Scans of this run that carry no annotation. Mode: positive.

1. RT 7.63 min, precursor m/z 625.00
465.282:53 463.266:56 421.255:45 407.239:64 405.225:50 393.226:49 391.244:46 377.230:45 351.209:60 349.199:52 265.108:56 207.066:53 181.084:59 123.081:100 123.042:49 121.101:49 119.086:50 91.055:45

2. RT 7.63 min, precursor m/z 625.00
465.277:77 463.267:55 421.252:55 419.240:55 409.254:45 407.240:64 405.226:51 393.229:61 377.231:48 351.209:55 349.200:47 333.205:53 265.108:51 207.066:51 181.084:56 123.081:100 123.043:49 119.086:51

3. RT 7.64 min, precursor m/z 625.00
611.310:48 465.279:61 463.266:57 449.254:44 421.253:48 407.240:70 405.224:46 393.225:48 391.244:46 351.210:48 335.218:44 333.204:44 265.108:44 207.066:47 181.084:54 123.081:100 123.042:45 119.086:45

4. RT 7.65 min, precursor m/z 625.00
465.280:66 463.266:65 421.256:50 419.240:47 407.241:74 405.226:55 393.224:51 391.245:49 377.230:46 335.220:49 333.204:45 265.109:55 207.066:49 181.084:56 123.081:100 123.043:52 121.101:48 119.086:51

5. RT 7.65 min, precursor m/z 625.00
465.279:77 463.266:68 421.255:53 407.241:55 405.224:54 393.226:62 377.231:49 349.199:45 335.219:49 333.204:46 279.095:43 265.108:48 207.066:55 201.047:46 181.084:55 123.081:100 123.042:44 119.086:48

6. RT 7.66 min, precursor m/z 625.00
465.282:53 463.265:79 407.240:55 405.226:54 393.224:57 391.243:49 377.229:47 335.218:50 333.203:47 279.095:43 265.108:51 207.066:55 181.084:53 149.024:45 123.081:100 123.042:43 121.101:46 119.086:46

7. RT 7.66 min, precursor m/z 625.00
465.280:59 463.266:78 449.254:49 421.255:48 407.241:53 405.226:55 393.226:59 377.229:52 335.219:55 333.203:50 319.189:43 265.108:50 207.066:58 181.085:55 149.024:43 123.080:100 123.042:44 119.086:47

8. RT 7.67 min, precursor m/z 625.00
465.280:60 463.265:70 449.256:44 407.241:59 405.226:52 393.228:56 377.230:49 335.219:51 333.205:50 319.188:45 279.095:44 207.066:53 181.084:48 149.024:44 123.081:100 123.042:45 121.101:45 119.086:48

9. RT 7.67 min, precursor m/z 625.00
465.279:52 463.265:68 449.253:45 421.254:44 417.281:43 413.124:46 407.239:61 405.226:55 377.229:47 335.218:61 333.203:48 265.108:44 207.066:56 181.085:55 123.080:100 123.042:45 121.101:51 119.086:47

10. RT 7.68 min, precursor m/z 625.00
465.280:56 463.268:61 421.254:47 417.281:44 413.124:46 407.238:61 405.225:52 391.243:45 377.228:48 335.218:72 333.204:58 207.065:58 181.084:53 149.024:44 123.081:100 123.042:44 121.101:46 119.086:51

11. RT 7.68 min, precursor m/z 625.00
465.280:55 463.268:51 421.254:49 413.125:44 409.256:44 407.238:60 405.226:51 399.200:48 377.231:50 335.219:88 333.204:59 319.189:45 207.066:56 181.084:57 123.081:100 123.043:48 121.102:46 119.086:50

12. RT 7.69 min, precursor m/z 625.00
465.282:51 463.264:62 409.255:47 407.240:54 405.226:49 399.200:83 377.230:47 335.218:81 333.204:58 329.137:85 207.067:58 201.048:43 181.085:53 149.024:45 123.081:100 123.042:46 121.102:44 119.086:49

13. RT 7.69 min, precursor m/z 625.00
465.280:24 463.265:26 407.238:22 405.226:22 399.199:52 377.229:19 335.219:34 333.203:20 329.137:100 319.189:20 207.066:24 181.084:23 149.024:20 123.081:40 123.042:20 119.086:22 105.034:25 91.054:19

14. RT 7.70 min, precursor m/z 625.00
465.278:11 463.266:10 407.240:11 405.225:10 399.199:34 335.219:13 333.202:9 330.140:18 329.137:100 319.189:10 265.108:9 207.066:11 181.084:10 123.081:19 123.042:9 119.086:10 105.034:24 77.039:10

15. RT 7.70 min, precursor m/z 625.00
465.279:7 463.264:6 407.240:6 399.199:22 335.219:6 330.139:17 329.136:100 207.065:7 181.084:6 169.100:5 141.071:6 128.062:6 123.081:11 119.086:5 115.055:6 105.034:23 91.054:6 77.039:7

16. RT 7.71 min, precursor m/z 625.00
465.280:4 463.266:4 407.240:4 399.200:14 330.140:18 329.137:100 323.148:4 207.067:5 181.085:4 169.101:6 154.078:5 141.071:7 128.063:6 123.081:7 115.054:5 105.034:22 91.055:5 77.039:7

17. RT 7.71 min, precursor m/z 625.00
399.200:10 330.140:19 329.137:100 323.148:5 265.108:4 207.066:6 173.058:4 169.101:6 154.077:6 153.070:5 141.071:7 129.070:4 128.062:6 123.081:7 115.054:5 105.034:25 91.055:5 77.039:7

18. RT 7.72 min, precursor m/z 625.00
399.200:8 330.140:19 329.137:100 323.148:8 265.108:5 207.066:6 173.057:4 169.101:6 154.078:6 153.069:5 149.024:4 141.070:7 128.062:6 123.081:6 115.055:5 105.034:24 91.054:5 77.039:7

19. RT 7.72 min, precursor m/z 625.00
465.278:5 399.200:9 330.140:19 329.137:100 323.147:11 265.108:6 207.066:8 169.101:6 154.078:6 153.070:5 149.024:5 141.070:8 128.062:7 123.081:7 115.054:5 105.034:25 91.055:6 77.039:8

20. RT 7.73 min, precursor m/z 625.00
399.200:15 391.244:5 330.140:18 329.137:100 323.147:14 265.108:8 207.066:10 181.084:5 169.101:7 154.078:6 149.024:6 141.071:8 128.062:7 123.081:9 115.055:6 105.034:26 91.054:6 77.039:8

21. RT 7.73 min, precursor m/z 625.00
465.278:9 407.241:8 399.199:30 330.140:18 329.136:100 323.147:18 265.108:12 207.066:16 181.084:8 169.100:8 149.024:9 141.070:9 128.062:8 123.081:13 115.055:7 105.034:27 91.054:9 77.039:9

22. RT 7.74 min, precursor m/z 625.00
465.278:12 463.267:11 421.255:11 407.241:12 400.204:12 399.200:60 391.243:12 330.140:16 329.137:100 323.148:22 265.108:18 207.066:24 181.084:12 149.024:13 123.081:19 119.086:11 105.034:27 91.055:12

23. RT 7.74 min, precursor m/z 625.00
465.282:19 463.266:19 407.240:17 400.202:16 399.200:100 391.245:17 329.137:79 323.148:22 265.108:27 207.065:33 181.084:17 149.024:20 123.081:31 123.042:18 121.102:16 119.086:15 105.034:25 91.054:18

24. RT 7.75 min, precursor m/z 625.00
569.201:21 465.281:22 463.265:21 421.254:18 419.242:18 407.239:20 400.203:18 399.200:100 391.246:20 389.231:18 329.137:47 265.108:30 207.066:35 181.084:23 149.024:21 123.081:38 123.042:18 91.055:18

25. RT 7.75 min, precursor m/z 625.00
569.200:27 465.281:29 463.266:28 449.254:24 419.239:23 407.239:28 405.225:24 399.200:100 391.245:27 333.204:23 329.137:29 265.107:36 207.066:44 181.084:28 149.024:23 123.081:49 123.042:25 91.055:23

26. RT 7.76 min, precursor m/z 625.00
569.201:41 465.281:42 463.265:37 421.255:37 407.238:34 405.226:34 399.200:100 391.244:43 389.229:38 333.205:37 302.306:51 265.107:46 219.175:35 207.066:62 181.085:40 149.023:35 123.081:71 121.102:34

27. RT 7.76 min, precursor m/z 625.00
569.201:44 465.280:45 463.266:47 421.253:44 407.240:47 399.200:84 391.245:48 389.229:44 333.204:43 302.306:100 265.109:58 219.175:52 207.066:63 181.084:47 149.024:43 123.081:82 121.101:41 119.086:45

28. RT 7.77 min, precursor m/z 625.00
465.276:45 463.266:47 421.254:39 419.241:38 407.239:44 405.226:40 399.200:57 391.243:49 389.230:41 333.204:49 302.306:100 265.107:49 219.175:35 207.066:55 181.084:46 123.081:75 123.042:40 119.086:37

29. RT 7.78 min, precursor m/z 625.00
465.280:49 463.266:55 421.256:43 419.242:42 407.241:48 405.226:48 399.201:52 393.224:45 391.245:62 389.230:44 335.219:50 333.204:54 302.306:100 265.108:51 207.066:56 181.084:54 123.081:89 119.086:46

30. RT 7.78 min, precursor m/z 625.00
465.281:46 463.267:57 421.253:55 407.238:54 405.225:50 393.225:49 391.245:64 389.229:53 335.218:72 333.204:62 302.306:70 265.107:63 207.066:65 181.085:65 123.081:100 123.042:51 119.086:45 91.055:48

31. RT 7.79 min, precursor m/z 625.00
521.305:47 465.280:54 463.266:57 407.240:54 405.227:52 391.245:72 389.231:53 335.218:70 333.204:60 329.137:50 265.108:69 207.066:62 181.084:58 149.024:47 123.081:100 123.042:53 121.102:46 119.086:46

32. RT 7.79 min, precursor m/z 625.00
467.264:48 465.278:59 463.266:57 421.254:46 407.238:56 405.225:47 399.199:47 391.242:75 389.228:50 335.218:68 333.205:66 329.137:100 265.108:78 207.065:69 181.084:58 149.024:50 123.081:96 123.042:47

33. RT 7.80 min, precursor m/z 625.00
467.261:33 465.277:40 463.268:35 407.239:32 399.200:35 393.228:39 391.243:43 389.230:33 335.219:40 333.204:46 329.137:100 265.107:55 207.065:47 181.085:40 149.024:42 123.081:64 123.042:36 119.086:31

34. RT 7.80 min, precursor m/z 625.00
465.279:35 463.266:33 453.117:32 409.221:29 407.239:28 405.226:30 399.201:33 393.225:29 391.243:41 333.204:34 329.137:100 265.108:53 215.092:28 207.066:41 181.084:30 149.024:34 123.081:52 123.042:31

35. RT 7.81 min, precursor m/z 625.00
467.265:26 465.280:34 463.265:31 453.115:36 405.225:26 399.200:35 393.226:27 391.245:35 335.220:28 333.204:33 329.137:100 265.108:49 215.092:29 207.066:41 181.084:29 149.024:32 123.081:49 123.042:27

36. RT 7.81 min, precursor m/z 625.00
601.132:47 465.280:37 463.266:36 453.116:50 405.226:34 399.199:38 393.226:36 391.243:45 377.230:33 333.204:39 329.137:100 265.108:64 215.092:42 207.066:52 181.084:33 149.024:48 123.080:59 123.042:32

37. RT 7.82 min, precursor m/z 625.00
601.131:88 465.278:55 463.266:48 453.116:80 413.123:49 409.223:42 405.226:46 399.200:44 393.226:45 391.242:65 333.203:56 329.136:94 265.108:100 215.092:65 207.066:84 181.084:46 149.024:73 123.081:84

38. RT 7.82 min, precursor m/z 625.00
601.132:99 465.280:48 463.264:53 453.116:86 421.256:42 413.124:52 405.226:46 393.225:44 391.244:65 333.204:56 329.137:56 265.108:100 215.092:71 207.066:86 181.084:42 149.023:76 123.081:76 119.086:41

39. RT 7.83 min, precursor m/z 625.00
601.131:99 465.277:50 463.265:54 453.116:79 421.255:45 413.124:53 405.223:41 393.223:48 391.243:60 333.203:53 289.115:54 265.107:100 215.092:74 207.066:86 181.085:45 149.024:77 123.080:76 121.102:42

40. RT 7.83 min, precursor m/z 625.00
601.132:72 465.282:41 463.267:48 453.116:72 421.255:46 413.124:41 411.236:43 407.241:41 393.227:43 391.245:54 333.204:50 289.116:60 265.108:100 215.092:72 207.066:74 181.085:40 149.024:67 123.081:77

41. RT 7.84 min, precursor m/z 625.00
601.132:55 465.280:49 463.267:53 453.116:63 421.255:44 411.236:50 407.242:44 393.225:43 391.243:62 333.204:52 295.136:54 289.115:70 265.108:100 215.092:79 207.066:75 149.024:66 123.081:88 119.086:43

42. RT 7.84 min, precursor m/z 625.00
465.279:50 463.266:65 453.116:58 421.255:41 411.236:60 405.225:45 391.244:61 333.204:53 295.135:53 289.115:67 265.108:100 215.092:76 207.065:71 181.084:42 149.024:57 123.081:88 123.042:42 119.086:41

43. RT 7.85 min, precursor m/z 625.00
609.158:51 465.281:61 463.266:68 453.115:54 411.236:60 407.239:52 393.227:55 391.244:74 333.203:64 319.189:48 295.139:67 289.115:67 265.107:100 215.092:76 207.066:84 149.024:58 123.081:97 119.086:48

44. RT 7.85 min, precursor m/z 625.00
609.158:69 465.278:64 463.265:67 453.117:49 411.236:52 407.241:58 393.228:61 391.246:74 333.205:66 329.137:71 289.115:55 265.108:99 215.093:74 207.065:79 181.084:49 149.024:59 123.081:100 123.042:48

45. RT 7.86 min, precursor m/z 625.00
609.158:82 465.284:55 463.266:70 421.255:50 407.240:50 393.226:57 391.244:67 333.204:70 329.137:100 289.115:47 265.107:87 215.092:60 207.066:77 181.085:54 149.024:61 123.081:93 121.102:48 119.086:50

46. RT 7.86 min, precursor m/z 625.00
609.158:76 563.374:34 465.281:46 463.267:55 421.255:38 407.239:38 391.244:56 377.230:38 333.204:54 329.137:100 279.096:38 265.108:61 215.093:40 207.066:61 181.085:41 149.024:42 123.081:73 91.055:36

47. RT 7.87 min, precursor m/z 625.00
609.158:77 563.375:40 465.278:41 463.264:47 433.257:36 421.256:41 407.241:36 393.226:41 391.244:54 333.204:44 329.136:100 279.095:37 265.108:55 215.093:36 207.066:49 181.084:38 149.024:37 123.081:71

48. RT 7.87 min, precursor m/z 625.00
609.158:100 563.374:56 465.279:43 463.266:54 451.268:40 421.255:51 407.240:50 393.225:46 391.244:59 333.203:47 329.137:92 295.149:46 265.108:56 207.066:60 149.023:39 123.081:81 123.042:39 119.086:42

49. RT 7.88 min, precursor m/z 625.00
609.158:100 569.198:34 563.374:64 465.280:36 463.266:46 421.256:41 407.239:41 393.224:43 391.243:50 377.230:34 333.203:40 329.136:55 265.108:45 207.066:55 181.085:37 149.024:33 123.081:68 119.086:34

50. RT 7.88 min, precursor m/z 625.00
609.159:100 569.197:33 563.374:73 465.280:31 463.267:38 421.255:37 409.185:47 407.240:33 393.224:35 391.244:47 377.229:33 333.203:32 265.107:37 207.066:51 181.085:31 149.024:30 123.081:63 121.101:30

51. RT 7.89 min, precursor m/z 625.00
610.162:27 609.159:100 569.200:34 563.375:73 463.266:37 421.256:27 409.184:73 407.240:28 405.229:26 393.227:33 391.244:38 335.218:26 333.203:27 265.108:33 207.066:47 181.085:28 149.024:27 123.081:48

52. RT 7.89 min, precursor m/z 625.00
610.161:26 609.158:92 569.200:38 563.375:78 465.281:25 463.266:35 421.254:26 409.184:100 401.172:27 393.229:33 391.244:35 377.230:25 335.218:28 265.108:28 207.065:43 149.024:27 123.081:47 123.042:24

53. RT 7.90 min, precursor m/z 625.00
610.161:20 609.158:76 569.200:33 564.380:20 563.375:78 465.282:20 463.268:29 421.256:24 409.184:100 401.173:24 393.225:23 391.244:30 377.231:23 335.219:25 265.108:24 207.066:35 123.081:42 119.086:20

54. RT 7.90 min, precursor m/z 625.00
609.158:71 569.200:35 564.379:24 563.375:88 465.279:21 463.266:29 421.255:25 409.183:100 401.174:22 391.244:28 377.230:20 349.201:21 335.218:28 265.108:22 207.065:32 149.024:20 123.081:42 119.086:20

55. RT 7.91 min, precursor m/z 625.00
609.158:57 569.200:33 564.379:25 563.376:100 465.278:21 463.266:28 421.254:20 409.184:74 407.242:19 393.227:19 391.244:27 389.228:19 377.229:20 349.200:20 335.219:25 265.108:19 207.065:30 123.081:37

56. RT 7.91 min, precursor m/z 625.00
609.158:43 569.199:28 564.379:26 563.376:100 465.280:19 463.266:24 421.254:19 409.184:42 391.245:23 389.231:15 377.230:16 365.231:15 335.220:24 321.203:16 265.108:17 207.066:24 149.024:16 123.081:30

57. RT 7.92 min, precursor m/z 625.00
609.157:36 569.200:23 564.379:28 563.376:100 521.305:14 489.298:14 465.278:19 463.265:20 421.254:19 409.184:27 407.239:14 391.246:19 335.219:24 321.203:18 207.066:20 181.084:15 149.024:14 123.081:26

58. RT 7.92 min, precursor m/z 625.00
609.158:27 569.201:16 564.379:26 563.376:100 489.300:13 465.280:16 463.264:19 421.255:17 409.185:24 407.240:13 391.245:18 389.229:13 377.230:13 335.220:19 321.204:15 207.066:18 181.084:12 123.081:23

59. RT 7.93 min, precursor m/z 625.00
609.158:22 569.201:11 564.380:26 563.377:100 489.298:14 465.281:12 463.268:19 421.256:15 409.185:32 391.244:18 389.230:11 377.230:12 335.220:19 321.204:15 207.066:14 123.081:19 119.086:11 109.102:11

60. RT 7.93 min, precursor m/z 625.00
609.159:15 564.380:26 563.376:100 489.299:15 465.281:12 463.266:17 421.254:14 409.184:44 391.245:15 389.231:11 377.230:10 365.229:10 335.220:15 321.204:12 207.066:11 123.081:18 121.101:10 119.086:10

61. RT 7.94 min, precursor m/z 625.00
609.159:10 564.380:28 563.377:100 489.301:15 465.281:11 463.267:16 447.271:10 421.256:14 410.188:10 409.184:51 391.243:16 389.229:11 377.229:10 365.230:10 335.218:16 321.204:11 123.081:17 119.086:10

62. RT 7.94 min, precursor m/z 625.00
564.380:28 563.376:100 489.300:16 465.282:9 463.266:17 421.256:12 410.187:9 409.184:50 391.244:14 389.230:10 365.229:9 335.219:13 321.204:10 181.084:9 123.081:18 121.101:8 119.086:9 109.102:8

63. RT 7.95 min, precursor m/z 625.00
564.379:28 563.376:100 489.300:16 465.282:9 463.267:18 449.256:8 421.255:11 409.184:43 407.239:9 391.244:14 389.229:10 377.230:9 365.230:8 335.219:13 207.065:8 181.084:9 123.081:16 119.086:8

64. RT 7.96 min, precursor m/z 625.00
564.379:27 563.376:100 489.300:17 463.267:16 421.254:12 411.200:18 409.184:31 407.239:8 391.243:15 389.230:10 377.229:9 335.219:16 207.066:10 181.084:9 149.023:9 123.080:15 121.102:8 119.086:8

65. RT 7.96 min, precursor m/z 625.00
601.132:13 564.379:27 563.376:100 489.301:20 463.267:16 421.254:12 411.199:41 409.184:20 391.243:15 389.229:9 377.231:8 335.219:22 214.217:8 207.066:12 181.084:9 149.024:10 123.081:16 123.042:8

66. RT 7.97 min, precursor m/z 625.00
601.133:21 564.379:28 563.376:100 489.302:20 463.267:15 421.256:13 412.203:16 411.200:86 409.186:13 393.230:10 391.245:12 389.230:11 335.219:22 214.217:10 207.066:15 181.085:10 149.024:14 123.081:16

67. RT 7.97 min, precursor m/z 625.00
601.131:22 564.379:19 563.376:70 489.302:14 463.267:10 421.256:8 412.203:20 411.199:100 391.244:9 389.230:7 335.219:14 265.143:7 229.048:8 207.066:14 205.123:8 149.024:13 123.081:11 121.101:7

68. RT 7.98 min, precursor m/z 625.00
602.135:7 601.132:23 564.379:12 563.376:47 489.301:10 463.268:6 412.203:20 411.199:100 391.243:6 389.229:6 335.219:9 265.143:7 229.048:8 207.065:13 205.122:8 177.127:6 149.024:11 123.080:8

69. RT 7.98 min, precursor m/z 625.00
602.135:8 601.132:26 564.379:12 563.376:38 489.301:9 463.266:5 412.202:20 411.199:100 391.243:5 389.230:5 335.219:8 265.143:7 229.048:7 207.066:13 205.122:7 177.127:6 149.023:12 123.081:7

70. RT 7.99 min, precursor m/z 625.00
602.135:9 601.131:29 564.378:10 563.376:36 489.300:8 463.267:6 437.195:8 412.202:19 411.199:100 335.219:7 265.143:7 229.047:8 207.066:15 205.122:8 177.127:6 149.024:13 123.081:8 119.086:7

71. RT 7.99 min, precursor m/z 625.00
602.135:11 601.132:36 564.380:10 563.376:41 489.302:10 463.267:7 437.194:21 412.203:20 411.199:100 391.243:7 389.230:7 335.220:8 229.048:10 207.066:19 205.122:8 149.024:15 123.081:9 119.086:14

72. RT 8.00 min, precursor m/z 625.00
602.135:13 601.132:42 564.380:13 563.376:48 489.301:12 463.267:11 438.198:10 437.195:46 412.203:20 411.199:100 391.244:10 389.230:10 335.220:12 229.048:12 207.066:22 149.024:18 123.081:13 119.086:26

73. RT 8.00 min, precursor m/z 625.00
602.135:11 601.132:39 564.379:13 563.376:48 489.299:13 463.267:14 438.197:16 437.194:68 412.203:19 411.199:100 409.184:13 391.243:14 389.229:11 335.219:18 207.066:22 149.024:17 123.081:15 119.086:37

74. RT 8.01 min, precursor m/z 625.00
607.401:10 601.132:27 564.379:11 563.376:41 489.298:11 463.267:13 438.198:17 437.194:69 412.203:20 411.199:100 409.185:17 393.228:12 391.243:12 335.219:22 207.066:17 149.024:13 123.081:14 119.086:35

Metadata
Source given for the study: cover crops
Setting: hydroponic
Material: root exudate
Method: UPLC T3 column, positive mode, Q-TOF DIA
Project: CoverCrop RootExudates LCMS/MS DIA
Tags: cover crops, root exudates
Accession: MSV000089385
